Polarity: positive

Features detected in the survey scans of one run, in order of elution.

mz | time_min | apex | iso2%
117.934 | 0.11 | 2.6e1 | -
145.933 | 0.13 | 3.0e1 | -
145.928 | 0.14 | 3.5e1 | -
112.963 | 0.14 | 1.5e1 | -
117.935 | 0.21 | 2.5e1 | -
143.959 | 0.21 | 2.3e1 | -
157.998 | 0.21 | 1.2e1 | -
241.889 | 0.23 | 1.4e1 | -
186.959 | 0.25 | 3.3e1 | -
145.931 | 0.28 | 3.2e1 | -
130.966 | 0.29 | 5.4e1 | -
113.963 | 0.33 | 5.3e1 | -
128.952 | 0.33 | 4.4e1 | -
118.943 | 0.35 | 1.7e1 | -
158.003 | 0.36 | 1.1e1 | -
143.955 | 0.37 | 2.7e1 | -
135.946 | 0.38 | 1.6e1 | -
142.960 | 0.41 | 1.1e1 | -
139.962 | 0.46 | 1.5e1 | -
114.969 | 0.48 | 1.5e1 | -
163.939 | 0.52 | 1.2e1 | -
142.966 | 0.52 | 1.3e1 | -
263.861 | 0.55 | 1.1e1 | -
117.934 | 0.56 | 3.0e1 | -
163.100 | 0.56 | 1.4e1 | -
159.971 | 0.56 | 1.2e1 | -
118.942 | 0.61 | 1.7e1 | -
107.949 | 0.61 | 1.3e1 | -
186.952 | 0.62 | 3.3e1 | -
128.952 | 0.63 | 5.0e1 | -
186.958 | 0.63 | 2.6e1 | -
135.943 | 0.63 | 1.3e1 | -
159.966 | 0.64 | 1.5e1 | -
146.165 | 0.68 | 4.3e1 | -
203.923 | 0.69 | 1.7e1 | -
414.883 | 0.70 | 6.9e1 | -
384.926 | 0.70 | 6.6e1 | -
702.785 | 0.70 | 4.3e1 | -
105.005 | 0.70 | 3.3e1 | -
498.906 | 0.70 | 2.4e1 | -
757.811 | 0.70 | 1.7e1 | -
468.921 | 0.70 | 1.6e1 | -
642.866 | 0.71 | 6.4e1 | -
270.948 | 0.71 | 6.0e1 | -
410.920 | 0.71 | 5.6e1 | -
700.788 | 0.71 | 4.9e1 | -
411.923 | 0.71 | 3.9e1 | -
412.921 | 0.71 | 3.6e1 | -
472.837 | 0.71 | 2.8e1 | -
232.922 | 0.71 | 2.7e1 | -
483.847 | 0.71 | 2.2e1 | -
756.843 | 0.71 | 1.5e1 | -
129.029 | 0.72 | 4.7e1 | -
130.018 | 0.72 | 2.8e1 | -
116.984 | 0.72 | 2.4e1 | -
117.944 | 0.73 | 4.6e1 | -
100.025 | 0.73 | 3.7e1 | -
132.997 | 0.73 | 2.8e1 | -
115.990 | 0.73 | 2.6e1 | -
762.666 | 0.77 | 5.0e1 | -
426.823 | 0.77 | 4.3e1 | -
1370.353 | 0.78 | 6.2e1 | -
1166.450 | 0.78 | 5.9e1 | -
955.548 | 0.78 | 5.6e1 | -
1292.379 | 0.78 | 5.2e1 | -
1251.401 | 0.78 | 4.1e1 | -
1283.413 | 0.78 | 3.6e1 | -
848.613 | 0.78 | 3.2e1 | -
1318.425 | 0.78 | 2.8e1 | -
1118.470 | 0.79 | 6.8e1 | -
963.535 | 0.79 | 6.7e1 | -
1122.456 | 0.79 | 6.7e1 | -
1042.476 | 0.79 | 6.4e1 | -
1039.506 | 0.79 | 6.4e1 | -
1298.386 | 0.79 | 6.3e1 | -
950.548 | 0.79 | 6.0e1 | -
1133.456 | 0.79 | 6.0e1 | -
1622.239 | 0.79 | 3.2e1 | -
1496.306 | 0.79 | 3.0e1 | -
1174.427 | 0.79 | 4.9e1 | -
1328.370 | 0.79 | 4.6e1 | -
1045.493 | 0.79 | 3.6e1 | -
448.756 | 0.80 | 4.9e1 | -
120.067 | 0.85 | 5.3e1 | -
149.063 | 0.85 | 6.9e1 | -
581.935 | 0.85 | 2.5e1 | -
118.087 | 0.87 | 6.3e1 | -
285.013 | 0.87 | 2.9e1 | -
204.870 | 0.88 | 1.7e1 | -
114.970 | 0.88 | 1.6e1 | -
249.035 | 0.90 | 6.6e1 | -
202.952 | 0.90 | 2.3e1 | -
161.090 | 0.92 | 4.9e1 | -
157.048 | 0.93 | 6.0e1 | -
441.095 | 0.93 | 4.6e1 | -
462.184 | 0.93 | 3.6e1 | -
106.047 | 0.93 | 2.6e1 | -
696.715 | 0.93 | 2.5e1 | -
223.061 | 0.94 | 6.1e1 | -
652.232 | 0.94 | 5.8e1 | -
